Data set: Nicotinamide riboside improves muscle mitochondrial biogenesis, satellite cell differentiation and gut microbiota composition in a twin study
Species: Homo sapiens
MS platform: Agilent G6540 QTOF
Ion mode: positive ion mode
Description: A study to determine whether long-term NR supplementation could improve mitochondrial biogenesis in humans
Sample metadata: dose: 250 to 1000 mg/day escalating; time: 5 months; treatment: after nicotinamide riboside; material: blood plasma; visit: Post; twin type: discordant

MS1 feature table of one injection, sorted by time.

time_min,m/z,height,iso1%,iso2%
9.34,225.130,6.4e2,-,-
9.35,408.366,5.0e2,-,-
9.36,556.444,4.6e2,-,-
9.37,512.416,8.2e2,-,-
9.37,137.070,4.5e2,-,-
9.38,369.384,4.6e2,-,-
9.38,227.155,4.1e2,-,-
9.39,199.134,6.8e2,-,-
9.39,708.509,6.3e2,-,-
9.40,225.131,6.7e2,-,-
9.40,227.177,5.7e2,-,-
9.41,182.985,1.3e3,-,-
9.41,408.369,5.4e2,-,-
9.41,395.357,4.9e2,-,-
9.42,428.338,4.8e2,-,-
9.43,275.933,5.0e2,-,-
9.44,212.146,5.8e2,-,-
9.44,272.229,5.0e2,-,-
9.44,422.329,4.4e2,-,-
9.44,600.467,4.3e2,-,-
9.45,565.568,3.8e2,-,-
9.46,234.999,4.5e2,-,-
9.47,237.231,8.1e2,-,-
9.47,556.436,3.9e2,-,-
9.48,90.935,4.9e2,-,-
9.49,149.023,8.7e2,-,-
9.50,229.199,4.9e2,-,-
9.51,395.165,4.8e2,-,-
9.52,279.159,8.2e2,-,-
9.53,226.156,4.4e2,-,-
9.53,364.338,4.4e2,-,-
9.53,205.119,4.1e2,-,-
9.54,419.312,4.2e2,-,-
9.54,203.062,3.8e2,-,-
9.55,439.382,4.0e2,-,-
9.56,239.082,4.7e2,-,-
9.58,171.148,3.9e2,-,-
9.60,199.132,5.7e2,-,-
9.60,408.369,4.4e2,-,-
9.62,350.324,6.8e2,-,-
9.63,295.209,4.4e2,-,-
9.63,385.350,3.9e2,-,-
9.63,124.039,3.8e2,-,-
9.64,195.185,5.4e2,-,-
9.64,428.337,4.7e2,-,-
9.66,393.291,6.4e2,-,-
9.67,235.001,7.2e2,-,-
9.67,340.351,5.6e2,-,-
9.68,325.204,4.3e2,-,-
9.68,166.123,4.1e2,-,-
9.69,239.080,5.7e2,-,-
9.70,358.368,5.0e2,-,-
9.70,124.038,4.4e2,-,-
9.72,193.974,5.4e2,-,-
9.72,413.267,4.7e2,-,-
9.72,114.091,4.0e2,-,-
9.73,225.131,6.3e2,-,-
9.73,614.483,5.6e2,-,-
9.74,145.985,6.7e2,-,-
9.74,325.199,3.9e2,-,-
9.75,103.050,5.6e2,-,-
9.75,316.321,4.9e2,-,-
9.75,226.159,4.5e2,-,-
9.76,312.362,8.8e2,-,-
9.76,372.345,4.7e2,-,-
9.77,584.470,3.9e2,-,-
9.77,211.001,3.8e2,-,-
9.79,229.199,8.2e2,-,-
9.79,237.233,5.4e2,-,-
9.80,193.929,4.2e2,-,-
9.81,172.956,9.9e2,-,-
9.81,251.184,4.3e2,-,-
9.81,235.091,3.9e2,-,-
9.82,212.144,4.5e2,-,-
9.85,211.088,4.3e2,-,-
9.86,437.346,9.2e2,-,-
9.86,226.181,4.7e2,-,-
9.86,273.255,3.9e2,-,-
9.87,408.365,4.6e2,-,-
9.87,385.351,4.2e2,-,-
9.89,142.097,9.2e2,-,-
9.89,279.158,6.0e2,-,-
9.89,212.148,5.1e2,-,-
9.90,438.381,9.4e2,32,-
9.90,178.123,4.4e2,-,-
9.90,380.339,4.3e2,-,-
9.91,658.508,4.6e2,-,-
9.91,614.478,4.5e2,-,-
9.92,199.143,5.3e2,-,-
9.94,229.199,5.3e2,-,-
9.94,281.194,4.5e2,-,-
9.95,136.112,7.7e2,-,-
9.95,424.363,4.6e2,-,-
9.95,366.373,3.9e2,-,-
9.96,199.127,4.7e2,-,-
9.97,166.121,4.9e2,-,-
9.97,322.286,4.0e2,-,-
9.98,182.137,5.4e2,-,-
9.99,222.113,1.1e3,-,-
9.99,137.071,6.0e2,-,-
9.99,294.207,4.0e2,-,-
10.00,239.149,6.6e2,-,-
10.00,350.329,4.7e2,-,-
10.01,325.202,4.4e2,-,-
10.02,199.131,7.1e2,-,-
10.02,214.252,4.1e2,-,-
10.02,123.055,3.8e2,-,-
10.03,195.185,7.9e2,-,-
10.03,208.133,7.1e2,-,-
10.03,336.324,6.3e2,-,-
10.03,279.159,5.4e2,-,-
10.03,496.422,4.1e2,-,-
10.04,112.039,6.5e2,-,-
10.04,227.176,6.3e2,-,-
10.04,273.251,5.2e2,-,-
10.04,380.337,4.5e2,-,-
10.05,393.291,5.0e2,-,-
10.05,512.418,3.9e2,-,-
10.06,538.537,3.8e2,-,-
10.07,150.111,6.9e2,-,-
10.07,422.326,4.8e2,-,-
10.07,284.330,4.7e2,-,-
10.09,437.345,8.9e2,-,-
10.09,145.077,6.7e2,-,-
10.09,143.117,5.8e2,-,-
10.10,237.232,5.3e2,-,-
10.10,556.443,4.8e2,-,-
10.11,428.337,4.9e2,-,-
10.12,64.015,9.9e2,-,-
10.12,165.111,8.1e2,-,-
10.12,123.084,6.8e2,-,-
10.12,212.147,6.5e2,-,-
10.12,223.115,4.5e2,-,-
10.13,570.458,6.1e2,-,-
10.14,251.185,7.7e2,-,-
10.14,276.196,7.5e2,-,-
10.15,239.151,9.1e2,-,-
10.15,199.130,7.1e2,-,-
10.15,178.105,4.2e2,-,-
10.16,394.165,1.2e3,-,-
10.16,385.350,4.1e2,-,-
10.16,90.935,3.8e2,-,-
10.18,340.351,5.2e2,-,-
10.19,424.362,5.8e2,-,-
10.19,209.137,5.4e2,-,-
10.20,240.179,4.1e2,-,-
10.21,141.959,1.1e3,-,-
10.21,225.133,7.3e2,-,-
10.21,239.081,4.5e2,-,-
10.21,162.126,3.8e2,-,-
10.21,273.254,3.8e2,-,-
10.22,408.365,4.9e2,-,-
10.22,452.393,4.2e2,-,-
10.23,614.483,4.6e2,-,-
10.23,193.930,3.9e2,-,-
10.24,196.128,5.3e2,-,-
10.24,146.078,4.8e2,-,-
10.24,59.060,3.8e2,-,-
10.25,124.039,5.7e2,-,-
10.27,279.161,7.1e2,-,-
10.27,312.364,6.7e2,-,-
10.27,111.055,6.2e2,-,-
10.27,199.142,5.3e2,-,-
10.27,114.090,5.3e2,-,-
10.27,565.566,4.2e2,-,-
10.28,336.325,4.3e2,-,-
10.28,398.371,3.9e2,-,-
10.29,243.287,6.1e2,-,-
10.29,226.178,5.3e2,-,-
10.29,227.171,5.1e2,-,-
10.30,226.161,5.7e2,-,-
10.30,196.152,5.3e2,-,-
10.31,369.384,4.0e2,-,-
10.31,540.446,4.0e2,-,-
10.32,340.351,6.4e2,-,-
10.33,182.138,5.0e2,-,-
10.33,89.060,4.6e2,-,-
10.34,152.118,1.2e3,-,-
10.34,350.327,4.3e2,-,-
10.35,84.960,5.1e2,-,-
10.36,512.412,5.0e2,-,-
10.36,211.086,4.9e2,-,-
10.37,150.113,8.4e2,-,-
10.37,208.135,5.8e2,-,-
10.38,384.402,7.6e2,-,-
10.38,123.055,5.2e2,-,-
10.38,199.141,5.0e2,-,-
10.39,212.149,9.8e2,-,-
10.39,225.131,6.1e2,-,-
10.39,129.102,5.5e2,-,-
10.39,272.234,5.0e2,-,-
10.40,279.159,6.8e2,-,-
10.40,166.124,4.3e2,-,-
10.40,90.935,4.2e2,-,-
10.41,428.337,5.0e2,-,-
10.42,149.023,1.2e3,-,-
10.42,316.320,4.6e2,-,-
10.43,132.102,1.3e3,-,-
10.43,123.084,6.7e2,-,-
10.43,380.338,5.6e2,-,-
10.43,358.367,3.9e2,-,-
10.43,234.999,3.8e2,-,-
10.44,193.142,1.4e3,-,-
10.44,226.178,6.3e2,-,-
10.45,145.985,5.8e2,-,-
10.45,155.083,4.3e2,-,-
10.45,140.082,4.1e2,-,-
10.46,419.318,4.6e2,-,-
10.46,239.081,4.4e2,-,-
10.47,350.327,5.5e2,-,-
10.47,103.050,5.0e2,-,-
10.47,600.465,4.4e2,-,-
10.47,214.253,3.8e2,-,-
10.50,393.289,6.0e2,-,-
10.50,203.063,4.2e2,-,-
10.50,395.167,4.1e2,-,-
10.51,251.184,7.7e2,-,-
10.52,310.228,4.7e2,-,-
10.52,256.178,4.4e2,-,-
10.52,157.169,4.3e2,-,-
10.52,148.111,4.0e2,-,-
10.53,199.136,5.5e2,-,-
10.53,312.362,5.3e2,-,-
10.53,59.049,4.7e2,-,-
10.53,322.287,4.1e2,-,-
10.55,435.322,1.2e3,-,-
10.55,196.126,7.7e2,-,-
10.55,179.128,6.9e2,-,-
10.55,196.153,5.8e2,-,-
10.56,212.147,8.5e2,-,-
10.57,89.060,7.8e2,-,-
10.57,111.055,6.4e2,-,-
10.58,152.100,4.4e2,-,-
10.58,141.065,3.9e2,-,-
10.59,229.199,5.8e2,-,-
10.59,210.164,5.7e2,-,-
10.59,398.374,4.4e2,-,-
10.59,312.239,4.3e2,-,-
10.60,193.143,1.2e3,-,-
10.60,256.174,5.7e2,-,-
10.60,236.147,3.9e2,-,-
10.63,168.123,1.9e3,-,-
10.63,137.071,4.5e2,-,-
10.64,209.138,8.7e2,-,-
10.64,226.163,6.0e2,-,-
10.64,265.163,4.4e2,-,-
10.64,251.150,4.3e2,-,-
10.65,295.212,1.3e3,-,-
10.65,309.228,7.2e2,-,-
10.65,452.391,7.1e2,-,-
10.65,193.929,5.6e2,-,-
10.65,143.118,4.6e2,-,-
10.65,59.049,4.1e2,-,-
10.66,223.154,1.6e3,-,-
10.66,237.232,5.9e2,-,-
10.66,372.345,4.0e2,-,-
10.67,239.150,1.2e3,-,-
10.67,203.066,5.5e2,-,-
10.67,125.071,4.0e2,-,-
10.67,366.372,3.9e2,-,-
10.68,237.170,1.7e3,28,-
10.68,185.129,4.9e2,-,-
10.68,155.082,4.6e2,-,-
10.69,780.635,7.6e2,54,-
10.69,540.450,5.3e2,-,-
10.69,563.465,4.9e2,-,-
10.69,256.177,4.5e2,-,-
10.69,123.086,4.4e2,-,-
10.69,419.313,4.2e2,-,-
10.69,272.229,3.8e2,-,-
10.70,708.511,2.2e3,62,17
10.70,251.186,1.0e3,-,-
10.70,707.492,8.8e2,-,-
10.70,325.202,7.1e2,-,-
10.70,694.498,5.0e2,-,-
10.70,768.630,4.9e2,-,-
10.70,150.126,4.8e2,-,-
10.71,212.149,1.3e3,-,-
10.71,225.129,4.9e2,-,-
10.71,714.590,4.4e2,-,-
10.73,336.321,8.6e2,-,-
10.73,148.112,4.2e2,-,-
10.74,522.598,7.3e2,-,-
10.74,593.595,5.0e2,-,-
10.74,210.135,4.2e2,-,-
10.75,756.636,5.9e2,-,-
10.75,199.131,3.9e2,-,-
10.75,166.121,3.9e2,-,-
10.77,172.956,6.2e2,-,-
10.77,740.634,3.8e2,-,-
10.79,812.693,4.4e2,-,-
10.80,229.201,5.0e2,-,-
10.82,174.954,4.8e2,-,-
10.82,684.613,4.2e2,-,-
10.82,699.600,4.1e2,-,-
10.82,782.715,4.0e2,-,-
10.82,820.739,4.0e2,-,-
10.83,209.140,4.8e2,-,-
10.83,143.117,3.9e2,-,-
10.85,212.146,1.2e3,-,-
10.85,794.724,3.9e2,-,-
10.86,309.300,5.1e2,-,-
10.86,547.402,5.0e2,-,-
10.86,683.600,4.9e2,-,-
10.86,834.754,4.2e2,66,-
10.87,700.626,8.1e2,62,-
10.87,796.730,3.8e2,63,-
10.88,822.750,5.0e2,58,-
10.88,824.762,4.6e2,-,-
10.89,846.756,4.8e2,-,-
10.89,227.135,4.5e2,-,-
10.89,808.733,3.9e2,-,-
10.90,848.766,6.8e2,50,-
10.90,902.814,6.4e2,-,-
10.90,213.148,4.8e2,-,-
10.90,352.324,3.8e2,-,-
10.91,193.142,5.4e2,-,-
10.92,226.181,8.9e2,-,-
10.92,810.748,5.8e2,-,-
10.92,615.488,4.7e2,-,-
10.93,903.819,5.6e2,53,-
10.93,251.187,4.9e2,-,-
10.93,256.176,4.1e2,-,-
10.93,708.513,3.9e2,-,-
10.93,223.989,3.8e2,-,-
10.94,124.039,5.1e2,-,-
10.94,383.397,5.1e2,-,-
10.95,285.296,1.0e3,-,-
10.95,453.399,6.1e2,-,-
10.95,123.055,5.4e2,-,-
10.95,372.273,4.9e2,-,-
10.95,294.207,4.7e2,-,-
10.97,385.352,8.0e2,-,-
10.97,297.244,4.7e2,-,-
10.97,688.519,4.1e2,-,-
10.98,257.223,9.4e2,-,-
10.98,107.070,6.0e2,-,-
10.98,381.340,5.2e2,-,-
10.99,290.285,3.8e2,-,-
11.00,239.151,8.4e2,-,-
11.00,334.306,5.3e2,-,-
11.01,585.475,5.1e2,-,-
11.01,394.317,4.4e2,-,-
11.02,279.159,6.7e2,-,-
11.02,440.382,4.7e2,-,-
11.03,605.388,2.1e3,-,-
11.03,454.373,6.1e2,-,-
11.03,112.039,6.0e2,-,-
11.03,251.153,5.3e2,-,-
11.03,484.408,4.9e2,-,-
11.03,665.463,4.6e2,-,-
11.03,440.361,4.4e2,-,-
11.04,319.284,8.1e2,-,-
11.04,347.312,4.7e2,-,-
11.04,223.988,4.4e2,-,-
11.05,676.675,5.8e2,-,-
11.05,251.184,5.7e2,-,-
11.05,746.568,4.4e2,-,-
11.06,325.201,1.1e3,-,-
11.06,702.535,6.9e2,-,-
11.06,364.306,5.8e2,-,-
11.06,255.208,5.2e2,-,-
11.06,326.345,4.4e2,-,-
11.06,508.546,4.2e2,-,-
11.07,498.403,4.2e2,-,-
11.08,606.389,6.4e2,-,-
11.08,325.204,5.8e2,-,-
11.08,206.190,4.5e2,-,-
11.09,122.055,1.2e3,-,-
11.09,354.337,8.1e2,-,-
11.09,268.152,4.5e2,-,-
11.10,372.275,8.0e2,-,-
11.10,334.310,7.4e2,-,-
11.10,227.129,4.5e2,-,-
11.11,196.123,4.4e2,-,-
11.11,306.277,3.8e2,-,-
11.12,164.144,4.3e2,-,-
11.13,541.449,6.4e2,-,-
11.13,462.321,5.7e2,-,-
11.13,429.343,5.3e2,-,-
11.13,352.322,4.3e2,-,-
11.13,223.217,4.2e2,-,-
11.14,213.145,8.2e2,-,-
11.14,193.144,7.2e2,-,-
11.14,172.134,5.3e2,-,-
11.14,369.349,5.2e2,-,-
11.15,203.063,1.1e3,-,-
11.15,228.229,6.5e2,-,-
11.16,114.055,6.6e2,-,-
11.16,234.221,6.2e2,-,-
11.16,337.324,6.0e2,-,-
11.16,364.309,5.0e2,-,-
11.16,344.230,5.0e2,-,-
11.16,367.378,4.0e2,-,-
11.16,421.357,3.8e2,-,-
11.17,645.497,5.3e2,-,-
11.17,181.133,5.2e2,-,-
11.18,176.142,6.1e2,-,-
11.18,195.185,5.1e2,-,-
11.18,279.162,5.1e2,-,-
